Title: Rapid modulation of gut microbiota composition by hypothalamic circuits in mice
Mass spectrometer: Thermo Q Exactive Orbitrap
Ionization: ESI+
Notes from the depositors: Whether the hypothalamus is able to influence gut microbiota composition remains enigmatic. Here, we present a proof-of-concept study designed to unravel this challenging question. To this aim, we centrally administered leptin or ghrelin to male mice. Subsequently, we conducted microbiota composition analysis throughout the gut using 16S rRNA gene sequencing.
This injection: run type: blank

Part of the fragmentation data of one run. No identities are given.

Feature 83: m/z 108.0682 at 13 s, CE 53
{"x": [92.003, 93.057, 96.126], "int": [100, 77, 60]}

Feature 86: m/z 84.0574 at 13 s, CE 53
{"x": [53.003, 56.050, 58.045, 65.052, 84.056], "int": [46, 100, 33, 37, 70]}

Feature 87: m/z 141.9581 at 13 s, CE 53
{"x": [68.881, 100.076, 101.079, 139.974], "int": [26, 51, 100, 24]}

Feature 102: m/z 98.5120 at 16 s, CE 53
{"x": [57.045, 70.065, 81.045, 92.004], "int": [68, 74, 100, 84]}

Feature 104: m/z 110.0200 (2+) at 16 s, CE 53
{"x": [51.194, 69.176, 70.029, 70.065, 72.549, 83.060, 86.441, 105.257, 105.878, 139.576, 141.307], "int": [53, 41, 48, 60, 43, 100, 43, 46, 57, 52, 43]}

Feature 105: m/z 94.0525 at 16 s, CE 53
{"x": [67.060, 76.955, 92.001], "int": [50, 52, 100]}

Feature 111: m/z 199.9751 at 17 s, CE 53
{"x": [53.562, 58.089, 92.002], "int": [43, 55, 100]}

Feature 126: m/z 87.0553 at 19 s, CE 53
{"x": [68.008, 83.970, 87.055], "int": [4, 4, 100]}

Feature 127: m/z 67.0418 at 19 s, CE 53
{"x": [57.763, 63.173], "int": [99, 100]}

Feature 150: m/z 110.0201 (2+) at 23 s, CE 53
{"x": [65.812, 69.045, 72.346, 72.937, 87.004, 88.395, 90.948, 96.009, 98.512, 104.082, 112.509, 113.964, 131.975, 199.859], "int": [33, 76, 30, 55, 100, 37, 42, 66, 65, 31, 35, 91, 58, 31]}

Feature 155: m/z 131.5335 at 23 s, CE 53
{"x": [56.050, 70.935, 72.937, 87.004, 88.039, 89.043, 113.964, 115.965, 116.972], "int": [88, 52, 81, 98, 91, 82, 100, 80, 70]}

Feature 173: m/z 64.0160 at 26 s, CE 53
{"x": [50.647, 57.314, 58.195, 64.018], "int": [68, 83, 81, 100]}

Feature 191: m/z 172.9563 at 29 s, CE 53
{"x": [76.022, 90.904, 92.000, 92.005, 98.002, 149.941], "int": [100, 88, 69, 74, 63, 71]}

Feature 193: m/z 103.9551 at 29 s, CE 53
{"x": [58.066, 60.081, 62.060, 71.908, 86.060, 86.097], "int": [79, 100, 45, 27, 99, 59]}

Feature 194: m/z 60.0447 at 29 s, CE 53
{"x": [60.045, 60.081], "int": [86, 100]}

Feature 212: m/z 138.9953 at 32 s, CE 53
{"x": [92.001, 92.006, 98.060, 121.039], "int": [59, 32, 100, 48]}

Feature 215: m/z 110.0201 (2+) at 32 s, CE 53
{"x": [57.415, 70.123, 87.004, 92.003, 98.319, 98.512, 113.964, 115.467, 166.472], "int": [37, 43, 96, 43, 42, 100, 78, 40, 49]}

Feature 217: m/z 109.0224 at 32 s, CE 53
{"x": [50.908, 51.092, 51.407, 52.535, 52.601, 67.102, 73.695], "int": [79, 76, 86, 96, 100, 94, 88]}

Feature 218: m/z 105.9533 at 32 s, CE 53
{"x": [70.065, 88.076, 92.000, 92.005], "int": [60, 100, 29, 32]}

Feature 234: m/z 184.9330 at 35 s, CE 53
{"x": [57.826, 79.914, 109.716, 145.590], "int": [84, 85, 100, 93]}

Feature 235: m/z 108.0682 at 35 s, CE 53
{"x": [50.106, 52.499, 52.930, 56.820, 72.484, 75.806, 82.454, 90.651, 93.057], "int": [83, 81, 72, 77, 96, 92, 90, 94, 100]}

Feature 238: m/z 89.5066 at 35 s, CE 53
{"x": [54.840, 58.097, 58.929, 72.045], "int": [65, 55, 51, 100]}

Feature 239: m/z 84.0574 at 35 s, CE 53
{"x": [53.003, 56.050, 84.056], "int": [87, 80, 100]}

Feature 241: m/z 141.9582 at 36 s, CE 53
{"x": [79.954, 92.001, 100.076, 101.079], "int": [25, 92, 34, 100]}

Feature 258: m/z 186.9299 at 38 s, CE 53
{"x": [54.026, 54.955, 62.929, 112.916, 115.941, 121.966, 122.970, 144.983], "int": [14, 14, 100, 18, 15, 39, 21, 18]}

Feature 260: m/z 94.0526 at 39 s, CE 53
{"x": [54.765, 60.066, 63.015, 64.620, 70.777, 80.314, 86.753], "int": [84, 83, 82, 80, 84, 84, 100]}

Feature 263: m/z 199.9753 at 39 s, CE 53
{"x": [50.205, 52.526, 59.989, 63.355, 63.374, 74.591, 74.718, 78.863, 84.782, 105.751, 110.487, 137.377], "int": [65, 81, 81, 74, 70, 81, 68, 77, 73, 80, 100, 92]}

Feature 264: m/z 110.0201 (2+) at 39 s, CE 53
{"x": [56.050, 68.812, 70.065, 75.400, 82.053, 83.061, 137.941, 191.176, 194.553, 202.953, 205.829, 210.697, 215.687, 218.551], "int": [38, 33, 35, 43, 68, 100, 37, 47, 48, 38, 42, 41, 41, 41]}

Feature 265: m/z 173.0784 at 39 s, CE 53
{"x": [76.022, 84.112, 90.904, 92.005, 173.078], "int": [64, 54, 58, 75, 100]}

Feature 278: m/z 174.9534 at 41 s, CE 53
{"x": [51.186, 53.085, 81.093, 132.013, 141.524], "int": [72, 79, 71, 100, 75]}

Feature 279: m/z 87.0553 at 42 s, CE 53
{"x": [54.531, 57.051, 64.855, 87.055], "int": [4, 4, 4, 100]}

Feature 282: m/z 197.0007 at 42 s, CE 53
{"x": [51.526, 61.302, 72.937, 79.632, 90.948, 116.242, 136.232, 147.776], "int": [58, 59, 100, 76, 96, 67, 75, 69]}

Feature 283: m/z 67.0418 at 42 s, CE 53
{"x": [57.386, 60.078], "int": [88, 100]}

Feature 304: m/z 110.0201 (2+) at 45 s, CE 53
{"x": [58.337, 69.045, 87.004, 96.010, 96.079, 98.512, 113.964, 115.946, 131.975, 186.588], "int": [32, 74, 94, 42, 32, 92, 100, 31, 52, 38]}

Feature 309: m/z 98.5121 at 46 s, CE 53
{"x": [57.045, 70.065, 80.992, 81.045], "int": [100, 57, 30, 40]}

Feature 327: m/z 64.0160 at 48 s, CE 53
{"x": [50.114, 51.772, 58.713, 64.018], "int": [26, 28, 27, 100]}

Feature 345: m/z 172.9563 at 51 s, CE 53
{"x": [65.490, 92.003, 114.541, 122.629, 126.456, 159.407, 165.732, 167.729], "int": [47, 100, 49, 46, 51, 52, 54, 52]}

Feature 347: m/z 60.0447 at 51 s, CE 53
{"x": [52.317, 60.045], "int": [2, 100]}

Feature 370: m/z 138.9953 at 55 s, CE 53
{"x": [51.044, 57.045, 62.898, 72.937, 74.081, 95.038, 98.060, 121.041], "int": [27, 25, 24, 26, 25, 25, 100, 39]}

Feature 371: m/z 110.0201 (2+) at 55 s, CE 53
{"x": [56.050, 62.186, 69.045, 72.937, 83.060, 87.004, 92.001, 92.006, 93.963, 98.512, 113.964, 135.810, 154.991, 181.566], "int": [44, 36, 50, 48, 56, 80, 100, 81, 38, 88, 69, 38, 49, 38]}

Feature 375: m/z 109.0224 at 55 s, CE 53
{"x": [54.215, 54.366, 59.182, 71.501, 72.653, 78.610, 86.132], "int": [79, 80, 80, 88, 89, 98, 100]}

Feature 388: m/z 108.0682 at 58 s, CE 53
{"x": [67.042, 85.896, 92.001, 101.965], "int": [32, 30, 100, 34]}

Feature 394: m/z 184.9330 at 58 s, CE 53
{"x": [75.927, 92.003, 131.008], "int": [93, 100, 94]}

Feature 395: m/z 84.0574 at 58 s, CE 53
{"x": [53.003, 56.050, 77.048], "int": [67, 100, 26]}

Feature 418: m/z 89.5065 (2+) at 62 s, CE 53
{"x": [57.045, 58.029, 59.061, 62.060, 69.364, 71.061, 72.044, 72.081, 92.004, 115.015, 121.504, 133.816, 142.281, 177.253], "int": [18, 15, 55, 14, 13, 42, 93, 100, 21, 14, 14, 14, 14, 14]}

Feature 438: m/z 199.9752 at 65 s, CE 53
{"x": [56.296, 92.003, 131.645, 145.754], "int": [60, 100, 71, 83]}

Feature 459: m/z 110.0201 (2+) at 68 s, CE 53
{"x": [61.170, 62.755, 69.045, 87.005, 90.450, 98.513, 101.718, 113.964, 132.910, 167.400, 219.765], "int": [51, 49, 100, 54, 53, 74, 57, 72, 63, 52, 59]}

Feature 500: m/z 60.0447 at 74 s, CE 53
{"x": [60.045, 60.081], "int": [57, 100]}

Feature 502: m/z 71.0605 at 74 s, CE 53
{"x": [52.761, 53.499, 60.389, 62.648, 71.061], "int": [22, 24, 24, 26, 100]}

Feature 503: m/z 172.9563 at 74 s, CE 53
{"x": [56.900, 100.892], "int": [91, 100]}

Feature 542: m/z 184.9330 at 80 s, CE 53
{"x": [53.797, 55.894, 63.343, 69.930, 71.506, 72.414, 72.774, 80.157, 125.082], "int": [81, 85, 100, 95, 96, 100, 90, 91, 92]}

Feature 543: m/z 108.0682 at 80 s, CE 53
{"x": [52.676, 56.089, 57.692, 62.873, 87.672, 93.057, 96.657, 100.207, 105.834], "int": [57, 53, 61, 58, 68, 83, 74, 78, 100]}

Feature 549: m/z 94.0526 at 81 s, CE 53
{"x": [52.019, 79.917, 84.859], "int": [100, 68, 77]}

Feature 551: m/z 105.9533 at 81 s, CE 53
{"x": [56.902, 58.963, 70.065, 88.076], "int": [44, 41, 100, 88]}

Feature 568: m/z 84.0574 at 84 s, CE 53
{"x": [53.003, 56.050, 84.056], "int": [59, 89, 100]}

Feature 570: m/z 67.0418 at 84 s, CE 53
{"x": [58.671], "int": [100]}

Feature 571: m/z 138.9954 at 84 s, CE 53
{"x": [81.045, 92.002, 98.060], "int": [26, 43, 100]}

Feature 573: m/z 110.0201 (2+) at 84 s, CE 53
{"x": [52.530, 60.333, 65.650, 69.045, 70.065, 70.191, 80.526, 96.514, 97.840, 113.964, 119.545, 148.076, 210.461], "int": [73, 86, 84, 85, 90, 79, 78, 82, 81, 100, 91, 82, 94]}

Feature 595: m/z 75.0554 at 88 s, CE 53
{"x": [53.482, 57.707, 58.029, 66.584, 75.055], "int": [11, 11, 42, 14, 100]}

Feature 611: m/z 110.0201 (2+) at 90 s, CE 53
{"x": [65.012, 67.728, 69.045, 71.485, 78.808, 87.004, 92.000, 92.005, 98.512, 113.964, 154.991, 190.245, 195.141], "int": [27, 29, 37, 31, 30, 100, 48, 47, 65, 54, 39, 30, 36]}

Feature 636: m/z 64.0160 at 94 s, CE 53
{"x": [56.161, 58.259, 64.018], "int": [56, 57, 100]}

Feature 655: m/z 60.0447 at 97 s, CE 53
{"x": [60.045, 60.081, 60.379], "int": [78, 100, 2]}

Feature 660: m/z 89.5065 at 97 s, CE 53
{"x": [54.925, 65.989, 72.045, 72.081], "int": [48, 46, 74, 100]}

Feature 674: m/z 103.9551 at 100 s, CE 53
{"x": [58.065, 60.081, 81.049, 86.060, 86.097, 92.000, 92.005], "int": [65, 100, 28, 58, 47, 30, 31]}

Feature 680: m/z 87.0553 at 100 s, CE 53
{"x": [67.062, 87.055], "int": [6, 100]}

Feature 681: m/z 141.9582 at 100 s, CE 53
{"x": [53.316, 56.614, 58.029, 60.344, 70.547, 100.076, 101.079, 117.580], "int": [21, 20, 22, 21, 26, 41, 100, 25]}

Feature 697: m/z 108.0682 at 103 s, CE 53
{"x": [54.983, 63.955, 66.985, 92.003], "int": [69, 73, 65, 100]}

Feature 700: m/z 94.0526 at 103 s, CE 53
{"x": [50.929, 52.019], "int": [57, 100]}

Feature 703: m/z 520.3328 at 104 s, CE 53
{"x": [89.060, 92.004, 244.078, 503.305, 520.334], "int": [47, 12, 9, 44, 100]}

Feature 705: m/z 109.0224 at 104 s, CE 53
{"x": [51.620, 54.011, 56.224, 56.962, 57.147, 58.337, 72.347], "int": [76, 79, 79, 74, 92, 100, 84]}

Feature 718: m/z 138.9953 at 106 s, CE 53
{"x": [93.045, 95.061, 98.060, 98.073, 120.961, 121.040], "int": [63, 29, 70, 25, 30, 100]}

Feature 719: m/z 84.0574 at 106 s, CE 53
{"x": [53.994, 56.050, 84.056], "int": [22, 49, 100]}

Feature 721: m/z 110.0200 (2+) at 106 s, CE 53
{"x": [51.263, 68.924, 69.045, 69.094, 71.503, 75.769, 82.052, 83.060, 87.004, 98.512, 177.960, 190.676, 215.434], "int": [57, 52, 84, 58, 56, 69, 57, 94, 87, 100, 61, 66, 65]}

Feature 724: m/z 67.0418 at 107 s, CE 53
{"x": [55.392], "int": [100]}

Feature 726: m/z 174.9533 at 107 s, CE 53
{"x": [77.098, 92.001, 150.090, 160.207], "int": [67, 100, 73, 71]}

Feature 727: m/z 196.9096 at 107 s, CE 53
{"x": [63.970, 92.002, 111.888, 141.133, 150.969, 195.162], "int": [56, 100, 55, 55, 68, 61]}

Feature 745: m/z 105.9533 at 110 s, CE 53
{"x": [63.068, 69.047, 70.065, 74.901, 88.076, 92.004], "int": [40, 39, 46, 38, 100, 49]}

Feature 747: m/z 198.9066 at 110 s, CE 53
{"x": [92.002, 115.011, 142.976, 158.154, 175.948], "int": [100, 51, 60, 63, 54]}

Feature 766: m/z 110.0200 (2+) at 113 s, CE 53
{"x": [54.094, 54.151, 54.369, 69.045, 87.004, 98.512, 102.916, 110.020, 113.864, 113.964, 131.974, 211.619], "int": [27, 22, 23, 40, 100, 49, 26, 33, 28, 45, 35, 28]}

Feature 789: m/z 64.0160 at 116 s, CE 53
{"x": [59.162, 64.019], "int": [52, 100]}

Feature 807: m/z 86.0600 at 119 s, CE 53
{"x": [58.065, 86.060], "int": [14, 100]}

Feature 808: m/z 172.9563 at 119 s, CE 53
{"x": [52.551, 53.110, 54.847, 96.791, 103.185, 110.427, 121.669, 150.083], "int": [80, 86, 69, 87, 99, 91, 85, 100]}

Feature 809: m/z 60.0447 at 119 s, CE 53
{"x": [57.586, 60.045], "int": [3, 100]}

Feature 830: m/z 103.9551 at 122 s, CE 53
{"x": [58.065, 60.081, 86.060, 92.003], "int": [53, 100, 28, 31]}

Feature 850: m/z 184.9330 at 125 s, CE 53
{"x": [58.331, 66.786, 69.968, 73.587, 92.002, 120.322], "int": [64, 69, 78, 97, 100, 77]}

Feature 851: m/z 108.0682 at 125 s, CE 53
{"x": [56.461, 58.359, 67.042, 78.672], "int": [73, 72, 100, 82]}

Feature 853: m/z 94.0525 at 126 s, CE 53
{"x": [52.934, 55.829, 56.679, 58.338, 58.692, 59.506, 69.383, 79.556], "int": [83, 86, 86, 100, 88, 89, 96, 93]}

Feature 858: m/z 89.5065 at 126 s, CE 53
{"x": [58.029, 63.035, 72.017, 72.045, 72.081], "int": [47, 33, 44, 100, 61]}

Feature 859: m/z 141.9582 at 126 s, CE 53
{"x": [98.280, 100.076, 100.432, 101.079, 107.767], "int": [31, 33, 30, 100, 32]}

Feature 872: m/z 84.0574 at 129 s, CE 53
{"x": [56.050, 61.003, 65.976], "int": [100, 57, 66]}

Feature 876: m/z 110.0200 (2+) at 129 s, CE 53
{"x": [52.275, 56.104, 56.316, 58.391, 59.481, 69.045, 70.065, 83.060, 86.706, 87.004, 141.185], "int": [47, 44, 48, 49, 52, 68, 55, 92, 61, 100, 60]}
